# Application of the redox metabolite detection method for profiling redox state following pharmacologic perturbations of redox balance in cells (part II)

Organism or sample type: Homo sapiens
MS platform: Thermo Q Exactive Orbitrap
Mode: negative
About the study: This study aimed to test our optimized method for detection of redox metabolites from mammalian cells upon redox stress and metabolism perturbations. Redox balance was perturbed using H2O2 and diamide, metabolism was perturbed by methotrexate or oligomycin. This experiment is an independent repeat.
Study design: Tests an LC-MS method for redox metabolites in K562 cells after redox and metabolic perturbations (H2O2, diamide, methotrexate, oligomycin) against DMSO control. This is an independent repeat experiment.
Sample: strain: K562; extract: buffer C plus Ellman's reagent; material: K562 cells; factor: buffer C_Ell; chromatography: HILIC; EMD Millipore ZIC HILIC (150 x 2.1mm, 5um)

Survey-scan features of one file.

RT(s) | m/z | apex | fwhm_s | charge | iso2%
1086 | 94.981 | 8.4e5 | 20 | - | -
1086 | 91.022 | 7.7e5 | 11 | - | -
1086 | 121.030 | 4.9e5 | 15 | - | -
1086 | 89.024 | 3.7e5 | 28 | - | -
1086 | 98.025 | 6.1e4 | 345 | - | -
1095 | 121.030 | 4.2e5 | 9 | - | -
1099 | 128.035 | 9.7e5 | 15 | - | -
1099 | 94.981 | 7.9e5 | 15 | - | -
1099 | 124.040 | 8.7e4 | 315 | - | -
1101 | 121.029 | 4.2e5 | 9 | - | -
1101 | 75.009 | 1.6e5 | 57 | - | -
1103 | 94.993 | 3.7e5 | 9 | - | -
1110 | 246.930 | 1.1e5 | 65 | - | -
1110 | 156.908 | 1.1e5 | 31 | - | -
1112 | 262.908 | 1.1e5 | 64 | - | -
1112 | 312.902 | 6.4e4 | 12 | - | -
1113 | 328.880 | 9.9e4 | 21 | - | -
1113 | 394.852 | 7.5e4 | 11 | - | -
1114 | 144.975 | 9.9e4 | 13 | - | -
1114 | 264.908 | 9.4e4 | 41 | - | -
1114 | 370.873 | 9.2e4 | 10 | - | -
1114 | 434.844 | 6.9e4 | 10 | - | -
1114 | 418.867 | 5.9e4 | 14 | - | -
1117 | 94.993 | 3.1e5 | 11 | - | -
1117 | 140.978 | 3.0e5 | 15 | - | -
1117 | 120.972 | 1.5e5 | 120 | - | -
1117 | 291.895 | 9.9e4 | 8 | - | -
1117 | 436.845 | 9.7e4 | 9 | - | -
1117 | 397.860 | 8.8e4 | 8 | - | -
1117 | 344.878 | 8.7e4 | 9 | - | -
1117 | 304.901 | 6.8e4 | 11 | - | -
1117 | 303.903 | 6.7e4 | 10 | - | -
1117 | 478.858 | 6.5e4 | 9 | - | -
1117 | 376.866 | 6.1e4 | 9 | - | -
1118 | 356.885 | 7.9e4 | 9 | - | -
1118 | 336.889 | 6.9e4 | 8 | - | -
1118 | 564.792 | 6.0e4 | 8 | - | -
1119 | 128.035 | 8.9e5 | 17 | - | -
1119 | 143.108 | 7.1e5 | 58 | - | -
1119 | 73.029 | 5.2e5 | 95 | - | -
1119 | 417.856 | 1.0e5 | 7 | - | -
1119 | 396.862 | 8.3e4 | 8 | - | -
1119 | 386.881 | 8.2e4 | 7 | - | -
1119 | 555.809 | 7.4e4 | 7 | 1 | -
1119 | 419.867 | 6.3e4 | 7 | - | -
1119 | 249.150 | 6.3e4 | 104 | 1 | -
1123 | 91.022 | 8.5e5 | 41 | - | -
1123 | 115.076 | 4.2e5 | 108 | - | -
1123 | 89.024 | 3.7e5 | 22 | - | -
1123 | 719.266 | 1.1e5 | 9 | - | -
1125 | 873.383 | 1.4e5 | 9 | - | -
1125 | 200.957 | 1.3e5 | 37 | - | -
1125 | 226.018 | 1.2e5 | 6 | - | -
1125 | 802.740 | 1.2e5 | 9 | - | -
1127 | 983.677 | 2.2e5 | 9 | - | -
1127 | 212.002 | 1.3e5 | 11 | - | -
1127 | 332.901 | 9.5e4 | 6 | - | -
1127 | 364.874 | 8.5e4 | 4 | - | -
1127 | 478.858 | 7.6e4 | 4 | - | -
1127 | 223.028 | 7.6e4 | 30 | - | -
1130 | 129.092 | 2.2e5 | 96 | - | -
1130 | 288.887 | 1.3e5 | 6 | - | -
1130 | 246.930 | 9.6e4 | 4 | - | -
1132 | 208.954 | 2.0e5 | 21 | - | -
1132 | 838.062 | 1.5e5 | 9 | - | -
1132 | 246.898 | 1.3e5 | 9 | - | -
1132 | 440.892 | 1.2e5 | 19 | - | -
1132 | 239.059 | 8.7e4 | 6 | - | -
1134 | 402.873 | 9.2e5 | 21 | - | -
1134 | 163.964 | 5.4e5 | 23 | - | -
1134 | 202.953 | 4.9e5 | 21 | - | -
1134 | 167.961 | 3.2e5 | 9 | - | -
1134 | 580.313 | 2.9e5 | 18 | 2 | -
1134 | 128.997 | 2.8e5 | 11 | - | -
1134 | 613.301 | 2.8e5 | 16 | - | -
1134 | 376.908 | 2.4e5 | 16 | - | -
1134 | 91.638 | 2.2e5 | 17 | - | -
1134 | 264.160 | 1.1e5 | 4 | - | -
1134 | 454.352 | 9.2e4 | 17 | - | -
1136 | 484.851 | 1.0e6 | 19 | - | -
1136 | 877.712 | 7.9e5 | 15 | - | -
1136 | 246.942 | 7.0e5 | 21 | - | -
1136 | 864.723 | 4.9e5 | 23 | - | -
1136 | 164.964 | 4.3e5 | 28 | - | -
1136 | 758.759 | 4.2e5 | 21 | - | -
1136 | 633.297 | 3.7e5 | 14 | - | -
1136 | 719.267 | 3.0e5 | 15 | - | -
1136 | 334.876 | 2.4e5 | 9 | - | -
1136 | 334.917 | 2.1e5 | 17 | - | -
1136 | 343.897 | 2.0e5 | 21 | - | -
1136 | 468.856 | 1.3e5 | 6 | - | -
1137 | 526.829 | 6.9e5 | 13 | - | -
1137 | 683.443 | 2.8e5 | 26 | - | -
1137 | 696.774 | 1.9e5 | 17 | - | -
1138 | 145.984 | 1.0e6 | 28 | - | -
1138 | 791.744 | 1.0e6 | 21 | - | -
1138 | 652.791 | 1.0e6 | 15 | 1 | -
1138 | 80.012 | 9.9e5 | 34 | - | -
1138 | 970.687 | 8.7e5 | 19 | - | -
1138 | 296.908 | 8.6e5 | 23 | - | -
1138 | 453.850 | 7.0e5 | 18 | - | -
1138 | 897.708 | 6.8e5 | 19 | - | -
1138 | 480.853 | 6.1e5 | 15 | - | -
1138 | 124.972 | 4.8e5 | 30 | - | -
1138 | 983.678 | 4.7e5 | 11 | - | -
1138 | 950.692 | 4.3e5 | 13 | - | -
1138 | 204.971 | 3.9e5 | 26 | - | -
1138 | 270.942 | 3.8e5 | 19 | - | -
1138 | 277.925 | 3.5e5 | 18 | - | -
1138 | 100.002 | 3.4e5 | 21 | - | -
1138 | 190.955 | 3.0e5 | 15 | - | -
1138 | 335.398 | 2.7e5 | 6 | - | -
1138 | 256.927 | 2.6e5 | 20 | - | -
1138 | 237.932 | 2.4e5 | 9 | - | -
1138 | 296.919 | 2.1e5 | 9 | - | -
1138 | 91.639 | 2.0e5 | 17 | - | -
1138 | 303.909 | 1.9e5 | 6 | - | -
1138 | 416.900 | 1.8e5 | 17 | - | -
1138 | 356.904 | 1.7e5 | 12 | - | -
1138 | 293.176 | 1.6e5 | 6 | - | -
1138 | 362.891 | 1.5e5 | 21 | - | -
1138 | 281.249 | 1.2e5 | 11 | - | -
1139 | 683.778 | 7.4e4 | 15 | 3 | -
1140 | 738.760 | 1.0e6 | 21 | - | -
1140 | 314.900 | 1.0e6 | 18 | - | -
1140 | 190.944 | 9.1e5 | 30 | - | -
1140 | 844.727 | 7.6e5 | 21 | - | -
1140 | 188.930 | 6.0e5 | 19 | - | -
1140 | 188.948 | 5.1e5 | 15 | - | -
1140 | 666.282 | 4.1e5 | 13 | 2 | -
1140 | 560.318 | 3.7e5 | 9 | 2 | -
1140 | 295.405 | 3.6e5 | 11 | - | -
1140 | 400.841 | 3.2e5 | 13 | - | -
1140 | 294.921 | 3.0e5 | 13 | - | -
1140 | 633.797 | 3.0e5 | 9 | - | -
1140 | 686.280 | 2.6e5 | 20 | 2 | -
1140 | 235.122 | 2.0e5 | 6 | - | -
1140 | 266.929 | 2.0e5 | 11 | - | -
1140 | 527.329 | 2.0e5 | 9 | - | -
1140 | 294.917 | 1.9e5 | 17 | - | -
1140 | 286.891 | 1.5e5 | 6 | - | -
1140 | 482.871 | 1.5e5 | 9 | - | -
1140 | 257.922 | 1.3e5 | 9 | - | -
1140 | 436.845 | 1.1e5 | 4 | - | -
1140 | 328.879 | 8.1e4 | 4 | - | -
1141 | 400.896 | 2.4e5 | 15 | - | -
1141 | 440.829 | 6.7e4 | 17 | - | -
1141 | 648.120 | 6.4e4 | 21 | - | -
1142 | 908.711 | 6.1e5 | 23 | - | -
1142 | 825.733 | 5.9e5 | 21 | 1 | -
1142 | 123.971 | 5.7e5 | 32 | - | -
1142 | 228.941 | 4.7e5 | 14 | - | -
1142 | 228.944 | 4.3e5 | 19 | - | -
1142 | 207.953 | 4.3e5 | 28 | - | -
1142 | 171.960 | 4.2e5 | 28 | - | -
1142 | 167.961 | 2.5e5 | 17 | - | -
1142 | 310.935 | 2.3e5 | 20 | - | -
1142 | 224.916 | 1.7e5 | 10 | - | -
1142 | 306.922 | 1.5e5 | 12 | - | -
1142 | 264.908 | 1.3e5 | 11 | - | -
1142 | 402.884 | 1.3e5 | 11 | - | -
1142 | 692.785 | 1.3e5 | 15 | - | -
1142 | 372.894 | 1.2e5 | 17 | - | -
1142 | 378.888 | 9.4e4 | 6 | - | -
1144 | 334.876 | 2.1e5 | 10 | - | -
1144 | 100.989 | 1.5e5 | 13 | - | -
1144 | 246.898 | 1.1e5 | 11 | - | -
1144 | 478.858 | 1.1e5 | 11 | - | -
1144 | 315.401 | 9.9e4 | 6 | - | -
1147 | 188.932 | 4.0e5 | 13 | - | -
1147 | 228.919 | 3.5e5 | 3 | - | -
1147 | 166.054 | 1.4e5 | 13 | - | -
1147 | 168.962 | 1.3e5 | 13 | - | -
1149 | 162.953 | 1.9e5 | 9 | - | -
1149 | 400.847 | 1.3e5 | 23 | - | -
1149 | 141.982 | 1.2e5 | 11 | - | -
1149 | 222.915 | 1.2e5 | 20 | - | -
1149 | 654.791 | 1.1e5 | 21 | - | -
1149 | 154.015 | 1.1e5 | 11 | - | -
1149 | 246.930 | 7.6e4 | 18 | - | -
1149 | 291.896 | 7.1e4 | 9 | - | -
1149 | 438.866 | 6.9e4 | 22 | - | -
1151 | 228.947 | 1.0e5 | 15 | - | -
1151 | 370.873 | 8.5e4 | 4 | - | -
1151 | 352.895 | 6.5e4 | 4 | - | -
1151 | 332.901 | 6.2e4 | 4 | - | -
1153 | 767.417 | 1.0e5 | 11 | - | -
1153 | 262.907 | 1.0e5 | 14 | - | -
1153 | 226.018 | 9.7e4 | 14 | - | -
1153 | 802.740 | 9.0e4 | 13 | - | -
1155 | 281.249 | 2.3e5 | 5 | 1 | -
1155 | 311.169 | 1.6e5 | 5 | 1 | -
1155 | 325.185 | 1.5e5 | 5 | - | -
1155 | 156.943 | 1.4e5 | 24 | - | -
1155 | 732.095 | 1.3e5 | 11 | - | -
1155 | 283.264 | 1.1e5 | 4 | - | -
1155 | 421.227 | 9.5e4 | 6 | - | -
1155 | 683.272 | 8.9e4 | 29 | - | -
1155 | 339.200 | 7.1e4 | 7 | - | -
1157 | 789.408 | 1.2e5 | 9 | - | -
1157 | 873.383 | 1.2e5 | 17 | - | -
1157 | 200.957 | 1.1e5 | 22 | - | -
1157 | 158.944 | 7.4e4 | 13 | - | -
1157 | 158.127 | 7.1e4 | 26 | - | -
1157 | 754.088 | 6.2e4 | 9 | - | -
1160 | 966.018 | 9.1e4 | 9 | - | -
1160 | 130.051 | 7.4e4 | 30 | - | -
1160 | 180.958 | 7.4e4 | 13 | - | -
1162 | 129.092 | 1.9e5 | 102 | - | -
1162 | 134.986 | 8.5e4 | 20 | - | -
1164 | 96.970 | 1.5e5 | 41 | - | -
1164 | 640.782 | 1.3e5 | 7 | 1 | -
1164 | 673.770 | 1.3e5 | 6 | - | -
1164 | 693.766 | 1.0e5 | 5 | 1 | -
1164 | 587.798 | 1.0e5 | 7 | - | -
1164 | 946.671 | 9.9e4 | 9 | - | -
1165 | 408.856 | 2.7e5 | 8 | 1 | -
1165 | 620.786 | 9.6e4 | 7 | - | -
1165 | 567.803 | 7.1e4 | 7 | - | -
1166 | 355.873 | 2.3e5 | 8 | - | -
1166 | 522.807 | 2.2e5 | 7 | - | -
1166 | 628.773 | 2.1e5 | 7 | - | -
1166 | 375.870 | 2.0e5 | 7 | - | -
1166 | 562.800 | 1.6e5 | 7 | 1 | 15
1166 | 394.966 | 8.8e4 | 4 | - | -
1166 | 681.757 | 8.7e4 | 5 | - | -
1166 | 595.786 | 6.3e4 | 5 | 1 | -
1167 | 416.843 | 7.0e5 | 8 | 1 | 6
1167 | 456.835 | 3.3e5 | 8 | - | -
1167 | 636.760 | 6.5e4 | 4 | - | -
1168 | 310.878 | 8.0e5 | 8 | 1 | 6
1168 | 350.871 | 6.6e5 | 8 | 1 | 5
1168 | 432.816 | 4.7e5 | 6 | 1 | 9
1168 | 472.809 | 2.6e5 | 6 | - | -
1168 | 538.780 | 2.1e5 | 7 | - | -
1168 | 424.829 | 1.9e5 | 4 | 1 | -
1168 | 644.747 | 1.8e5 | 5 | - | -
1168 | 363.860 | 1.5e5 | 5 | - | -
1168 | 578.774 | 1.5e5 | 5 | - | -
1168 | 660.721 | 1.1e5 | 4 | - | -
1168 | 383.857 | 7.5e4 | 6 | - | -
1168 | 371.847 | 6.8e4 | 6 | - | -
1168 | 145.014 | 6.5e4 | 33 | - | -
1168 | 170.997 | 6.1e4 | 28 | - | -
1169 | 366.845 | 4.3e5 | 7 | - | -
1169 | 554.756 | 1.5e5 | 5 | - | -
1169 | 594.748 | 7.6e4 | 7 | - | -
1169 | 676.697 | 6.0e4 | 5 | - | -
1170 | 326.852 | 6.3e5 | 8 | 1 | 13
1170 | 128.035 | 4.3e5 | 44 | - | -
1170 | 118.958 | 3.9e5 | 7 | - | -
1170 | 448.790 | 3.2e5 | 7 | - | -
1170 | 178.934 | 2.0e5 | 13 | - | -
1170 | 488.783 | 1.8e5 | 5 | - | -
1170 | 570.730 | 1.3e5 | 6 | - | -
1170 | 610.724 | 8.5e4 | 4 | - | -
1170 | 450.789 | 8.4e4 | 6 | - | -
1170 | 222.924 | 7.2e4 | 9 | - | -
1170 | 135.971 | 6.1e4 | 24 | - | -
1172 | 504.757 | 1.4e5 | 7 | - | -
1172 | 384.816 | 8.0e4 | 7 | - | -
1172 | 692.670 | 6.8e4 | 4 | - | -
1173 | 94.981 | 9.6e5 | 73 | - | -
1173 | 342.826 | 8.0e5 | 10 | 1 | 26
1173 | 382.819 | 3.8e5 | 8 | - | -
1173 | 95.986 | 3.7e5 | 7 | - | -
1173 | 464.764 | 3.3e5 | 7 | - | -
1173 | 586.703 | 1.1e5 | 7 | - | -
1173 | 466.762 | 8.9e4 | 7 | - | -
1173 | 522.728 | 7.3e4 | 6 | - | -
1173 | 604.675 | 6.8e4 | 7 | - | -
1173 | 564.722 | 6.2e4 | 6 | - | -
1175 | 143.108 | 6.6e5 | 17 | - | -
1175 | 139.976 | 6.5e5 | 7 | - | -
1175 | 398.793 | 4.5e5 | 10 | - | -
1175 | 156.952 | 4.4e5 | 20 | - | -
1175 | 200.942 | 3.5e5 | 17 | - | -
1175 | 618.653 | 1.8e5 | 7 | 1 | 49
1175 | 602.677 | 1.6e5 | 7 | - | -
1175 | 520.731 | 1.5e5 | 7 | - | -
1175 | 400.791 | 1.4e5 | 12 | - | -
1175 | 580.695 | 1.1e5 | 8 | - | -
1175 | 87.009 | 7.4e4 | 26 | - | -
1175 | 304.870 | 6.0e4 | 12 | - | -
1176 | 480.738 | 3.4e5 | 9 | - | -
1176 | 536.704 | 1.3e5 | 11 | - | -
1176 | 482.736 | 1.2e5 | 11 | - | -
1176 | 538.702 | 6.2e4 | 9 | - | -
1177 | 222.885 | 8.4e5 | 16 | 1 | 3
1177 | 91.022 | 8.2e5 | 9 | - | -
1177 | 163.062 | 7.2e4 | 30 | - | -
1177 | 98.948 | 6.8e4 | 11 | - | -
1179 | 634.626 | 2.4e5 | 34 | 1 | 69
1179 | 596.669 | 2.3e5 | 22 | - | -
1179 | 552.678 | 2.0e5 | 21 | - | -
1179 | 910.452 | 1.1e5 | 33 | - | -
1179 | 322.842 | 8.0e4 | 11 | - | -
1179 | 194.908 | 7.3e4 | 15 | - | -
1179 | 460.754 | 6.5e4 | 17 | - | -
1180 | 598.667 | 1.3e5 | 21 | - | -
1180 | 420.801 | 1.2e5 | 18 | - | -
1180 | 500.708 | 6.1e4 | 17 | - | -
1181 | 139.976 | 1.1e6 | 11 | - | -
1181 | 414.767 | 8.8e5 | 18 | 1 | 35
1181 | 496.712 | 5.8e5 | 21 | 1 | 58
1181 | 278.852 | 5.0e5 | 21 | - | -
1181 | 320.844 | 3.3e5 | 21 | - | -
1181 | 116.955 | 2.2e5 | 22 | - | -
1181 | 221.891 | 1.6e5 | 13 | - | -
1181 | 172.917 | 1.6e5 | 57 | - | -
1181 | 458.757 | 1.5e5 | 18 | - | -
1181 | 912.450 | 8.1e4 | 28 | - | -
1181 | 310.838 | 8.0e4 | 19 | - | -
1181 | 736.581 | 7.3e4 | 26 | - | -
1184 | 338.816 | 8.6e5 | 17 | 1 | 10
1184 | 74.968 | 7.2e5 | 28 | - | -
1184 | 236.871 | 1.4e5 | 17 | - | -
1184 | 232.905 | 1.1e5 | 14 | - | -
1184 | 734.584 | 1.1e5 | 33 | - | -
1184 | 256.870 | 1.0e5 | 16 | - | -
1184 | 554.678 | 1.0e5 | 20 | - | -
1184 | 772.541 | 9.9e4 | 30 | - | -
1184 | 254.863 | 9.5e4 | 26 | - | -
1184 | 774.539 | 8.0e4 | 33 | - | -
1184 | 654.597 | 7.8e4 | 17 | - | -
1184 | 240.864 | 7.3e4 | 17 | - | -
1184 | 190.892 | 6.1e4 | 26 | - | -
1186 | 436.774 | 9.8e5 | 19 | 1 | 40
1186 | 474.730 | 6.7e5 | 18 | - | -
1186 | 612.645 | 4.9e5 | 21 | - | -
1186 | 240.857 | 4.3e5 | 17 | - | -
1186 | 254.872 | 4.0e5 | 19 | - | -
1186 | 650.600 | 3.7e5 | 23 | 1 | 92
1186 | 614.643 | 3.5e5 | 19 | 1 | -
1186 | 476.728 | 3.1e5 | 15 | - | -
1186 | 568.653 | 3.0e5 | 20 | - | -
1186 | 570.651 | 2.4e5 | 17 | 1 | 26
1186 | 378.770 | 2.0e5 | 16 | - | -
1186 | 750.560 | 1.8e5 | 20 | - | -
1186 | 116.956 | 1.8e5 | 28 | - | -
1186 | 218.914 | 1.6e5 | 24 | - | -
1186 | 516.682 | 1.6e5 | 15 | - | -
1186 | 788.514 | 1.3e5 | 24 | - | -
1186 | 98.949 | 1.2e5 | 11 | - | -
1186 | 434.736 | 1.2e5 | 15 | - | -
1186 | 888.472 | 1.1e5 | 20 | - | -
1186 | 890.470 | 1.0e5 | 22 | - | -
1186 | 928.424 | 9.5e4 | 22 | - | -
1186 | 134.970 | 8.9e4 | 28 | - | -
1186 | 636.689 | 7.6e4 | 14 | - | -
1186 | 440.771 | 7.5e4 | 13 | - | -
1186 | 676.645 | 7.4e4 | 16 | - | -
1186 | 272.838 | 7.3e4 | 24 | - | -
1186 | 301.828 | 6.3e4 | 7 | - | -
1186 | 134.926 | 6.1e4 | 22 | - | -
1187 | 674.646 | 9.6e4 | 18 | - | -
1188 | 200.904 | 1.0e6 | 24 | - | -
1188 | 216.916 | 9.1e5 | 24 | - | -
1188 | 432.738 | 6.9e5 | 18 | - | -
1188 | 172.926 | 5.5e5 | 22 | - | -
1188 | 298.862 | 4.8e5 | 17 | 1 | 26
1188 | 392.785 | 2.1e5 | 14 | - | -
1188 | 177.932 | 1.9e5 | 17 | - | -
1188 | 236.849 | 1.6e5 | 19 | - | -
1188 | 712.602 | 1.3e5 | 20 | - | -
1188 | 714.600 | 1.2e5 | 20 | - | -
1188 | 538.728 | 1.1e5 | 16 | - | -
1188 | 398.819 | 1.0e5 | 19 | - | -
1188 | 97.984 | 9.9e4 | 26 | - | -
1188 | 174.924 | 9.4e4 | 17 | - | -
1188 | 222.891 | 6.9e4 | 20 | - | -
1188 | 236.845 | 6.3e4 | 11 | - | -
1188 | 100.041 | 6.0e4 | 9 | - | -
1189 | 616.641 | 9.4e4 | 18 | - | -
1190 | 138.942 | 1.1e6 | 20 | - | -
1190 | 237.865 | 5.5e5 | 20 | - | -
1190 | 260.906 | 3.6e5 | 27 | - | -
1190 | 536.730 | 2.2e5 | 15 | - | -
1190 | 293.831 | 1.8e5 | 14 | - | -
1190 | 574.687 | 1.7e5 | 16 | - | -
1190 | 752.558 | 1.5e5 | 17 | - | -
1190 | 239.863 | 1.1e5 | 21 | - | -
1190 | 576.685 | 1.1e5 | 17 | - | -
1190 | 314.851 | 8.4e4 | 25 | - | -
1190 | 210.882 | 8.0e4 | 20 | - | -
1190 | 872.497 | 7.9e4 | 33 | - | -
1190 | 200.909 | 7.7e4 | 24 | - | -
1190 | 156.940 | 7.5e4 | 50 | - | -
1190 | 238.885 | 7.4e4 | 14 | - | -
1190 | 141.974 | 7.2e4 | 28 | - | -
1190 | 431.744 | 7.0e4 | 15 | - | -
1192 | 790.513 | 1.2e5 | 22 | - | -
1192 | 926.426 | 1.2e5 | 20 | - | -
1192 | 116.954 | 1.1e5 | 26 | - | -
1192 | 850.516 | 9.1e4 | 17 | - | -
1192 | 892.469 | 8.4e4 | 9 | - | -
1197 | 128.997 | 2.5e5 | 74 | - | -
1199 | 91.022 | 8.3e5 | 13 | - | -
1201 | 143.108 | 6.6e5 | 24 | - | -
1203 | 94.993 | 3.1e5 | 54 | - | -
